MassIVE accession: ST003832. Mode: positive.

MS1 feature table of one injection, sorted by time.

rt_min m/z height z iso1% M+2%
2.91 129.066 3.7e4 - - -
2.94 110.024 4.3e5 - - -
2.94 264.107 3.4e5 - - -
2.94 170.118 2.0e5 - - -
2.94 160.060 1.7e5 - - -
2.94 541.216 1.4e5 - - -
2.94 255.170 1.2e5 - - -
2.94 227.066 9.5e4 - - -
2.94 414.068 8.9e4 - - -
2.94 188.128 8.0e4 - - -
2.94 328.050 7.7e4 - - -
2.94 185.128 7.4e4 - - -
2.94 368.118 7.0e4 - - -
2.94 405.130 7.0e4 - - -
2.94 111.055 6.2e4 - - -
2.94 257.096 6.1e4 - - -
2.94 496.147 5.5e4 - - -
2.94 193.134 5.3e4 - - -
2.94 215.139 5.1e4 - - -
2.94 116.071 5.0e4 - - -
2.94 720.144 4.3e4 - - -
2.96 246.170 1.2e5 - - -
2.96 104.034 8.7e4 - - -
2.96 504.172 8.1e4 - - -
2.96 369.102 8.0e4 - - -
2.96 170.092 6.5e4 - - -
2.96 205.051 6.2e4 - - -
2.96 261.058 6.0e4 - - -
2.96 468.078 4.9e4 - - -
2.96 143.082 4.7e4 - - -
2.96 156.085 4.6e4 - - -
2.99 469.073 1.9e5 - - -
2.99 189.039 7.5e4 - - -
2.99 596.160 7.3e4 - - -
2.99 306.081 6.5e4 - - -
2.99 374.071 4.6e4 - - -
3.01 277.218 8.6e4 - - -
3.01 213.123 6.3e4 - - -
3.01 142.123 5.6e4 - - -
3.04 246.097 2.9e5 - - -
3.04 218.066 2.5e5 - - -
3.04 216.050 1.9e5 - - -
3.04 629.184 1.7e5 - - -
3.04 597.158 1.1e5 - - -
3.04 706.231 8.0e4 - - -
3.04 200.055 7.4e4 - - -
3.04 710.190 6.8e4 - - -
3.04 256.102 5.8e4 - - -
3.04 250.092 5.6e4 - - -
3.04 572.162 5.4e4 - - -
3.04 716.185 5.3e4 - - -
3.04 265.111 3.8e4 - - -
3.06 198.076 4.1e5 - - -
3.06 189.087 1.9e5 - - -
3.06 491.060 1.6e5 - - -
3.06 132.066 1.3e5 - - -
3.06 248.113 1.1e5 - - -
3.06 235.913 9.7e4 - - -
3.06 651.166 7.6e4 - - -
3.06 290.086 5.1e4 - - -
3.09 474.090 4.2e5 - - -
3.09 477.090 7.9e4 - - -
3.09 103.955 7.6e4 - - -
3.09 286.090 4.9e4 - - -
3.12 472.135 3.8e5 - - -
3.12 711.186 3.5e5 1 28 -
3.12 246.061 2.7e5 - - -
3.12 233.915 1.1e5 - - -
3.12 186.040 1.0e5 - - -
3.12 202.090 1.0e5 - - -
3.12 656.182 8.9e4 - - -
3.12 287.098 8.7e4 - - -
3.12 692.215 7.4e4 - - -
3.12 230.102 6.1e4 - - -
3.12 128.071 4.7e4 - - -
3.14 157.170 3.1e5 - - -
3.14 567.134 1.5e5 - - -
3.14 239.175 1.5e5 - - -
3.14 350.124 1.1e5 - - -
3.14 414.141 9.9e4 - - -
3.14 350.037 8.3e4 - - -
3.14 611.173 6.0e4 - - -
3.14 422.144 5.8e4 - - -
3.14 325.103 5.5e4 - - -
3.17 166.098 3.7e5 - - -
3.17 364.104 3.4e5 - - -
3.17 271.064 3.3e5 - - -
3.17 476.089 3.2e5 - - -
3.17 422.157 3.1e5 - - -
3.17 255.033 3.1e5 - - -
3.17 657.179 2.9e5 1 34 -
3.17 380.134 2.8e5 - - -
3.17 386.086 1.9e5 - - -
3.17 187.108 1.7e5 - - -
3.17 412.126 1.4e5 - - -
3.17 513.174 1.4e5 - - -
3.17 326.109 1.3e5 - - -
3.17 697.170 1.3e5 - - -
3.17 587.141 1.1e5 - - -
3.17 627.171 1.1e5 - - -
3.17 254.037 9.7e4 - - -
3.17 219.067 8.9e4 - - -
3.17 396.130 8.2e4 - - -
3.17 428.106 7.4e4 - - -
3.17 276.019 7.0e4 - - -
3.17 535.110 6.9e4 - - -
3.17 660.195 5.7e4 - - -
3.19 311.073 3.7e5 - - -
3.19 277.015 3.7e5 - - -
3.19 435.054 3.4e5 - - -
3.19 483.167 2.8e5 - - -
3.19 342.134 2.6e5 - - -
3.19 330.084 2.4e5 - - -
3.19 294.098 2.2e5 - - -
3.19 423.141 1.7e5 - - -
3.19 366.155 1.5e5 - - -
3.19 434.057 1.5e5 - - -
3.19 588.138 1.5e5 - - -
3.19 345.097 1.4e5 - - -
3.19 446.157 1.3e5 - - -
3.19 249.077 1.3e5 - - -
3.19 231.067 1.1e5 - - -
3.19 129.035 1.1e5 - - -
3.19 276.076 1.0e5 - - -
3.19 689.204 9.4e4 - - -
3.19 454.099 8.8e4 - - -
3.19 368.099 8.8e4 - - -
3.19 240.086 8.5e4 - - -
3.19 540.155 8.3e4 - - -
3.19 465.152 8.2e4 - - -
3.19 216.087 8.2e4 - - -
3.19 508.076 7.7e4 - - -
3.19 404.101 7.3e4 - - -
3.19 187.041 7.1e4 - - -
3.19 121.076 6.6e4 - - -
3.19 453.104 5.1e4 - - -
3.22 133.049 2.7e5 - - -
3.22 137.071 1.6e5 - - -
3.22 347.054 1.5e5 - - -
3.22 188.019 9.5e4 - - -
3.22 201.056 8.0e4 - - -
3.22 177.056 7.8e4 - - -
3.22 159.046 7.6e4 - - -
3.22 386.073 7.1e4 - - -
3.22 141.035 6.6e4 - - -
3.22 473.139 5.9e4 - - -
3.24 207.074 1.8e5 - - -
3.24 178.071 1.7e5 - - -
3.24 569.211 8.8e4 - - -
3.24 237.023 6.9e4 - - -
3.24 142.086 5.9e4 - - -
3.24 226.092 5.3e4 - - -
3.27 395.146 2.7e5 - - -
3.27 409.126 2.0e5 - - -
3.27 358.078 1.5e5 - - -
3.27 512.159 1.4e5 - - -
3.27 318.087 1.0e5 - - -
3.27 153.066 1.0e5 - - -
3.27 569.163 7.6e4 - - -
3.27 333.140 7.4e4 - - -
3.27 227.183 6.8e4 - - -
3.27 375.049 6.7e4 - - -
3.29 319.083 4.4e5 - - -
3.29 202.071 3.1e5 - - -
3.29 149.071 1.8e5 - - -
3.29 344.134 1.4e5 - - -
3.29 222.097 1.4e5 - - -
3.29 146.118 1.3e5 - - -
3.29 457.097 1.1e5 - - -
3.29 372.129 8.1e4 - - -
3.29 86.060 5.9e4 - - -
3.29 651.165 4.9e4 - - -
3.32 458.094 2.4e5 - - -
3.32 139.050 2.0e5 - - -
3.32 273.071 1.3e5 - - -
3.32 121.040 1.2e5 - - -
3.32 185.101 1.2e5 - - -
3.32 541.169 7.5e4 - - -
3.32 553.169 6.6e4 - - -
3.34 185.083 1.2e5 - - -
3.34 271.109 1.0e5 - - -
3.34 229.154 7.0e4 - - -
3.34 514.083 5.4e4 - - -
3.37 214.071 3.0e5 - - -
3.37 371.125 1.4e5 - - -
3.37 156.077 1.3e5 - - -
3.37 207.017 7.7e4 - - -
3.37 462.052 7.1e4 - - -
3.37 118.050 6.1e4 - - -
3.37 313.175 5.9e4 - - -
3.37 304.066 5.5e4 - - -
3.39 152.071 2.3e5 - - -
3.39 397.113 1.4e5 - - -
3.39 142.050 1.0e5 - - -
3.39 271.044 1.0e5 - - -
3.39 394.150 8.1e4 - - -
3.39 481.194 6.8e4 - - -
3.39 237.196 6.6e4 - - -
3.39 259.061 6.1e4 - - -
3.39 497.189 5.6e4 - - -
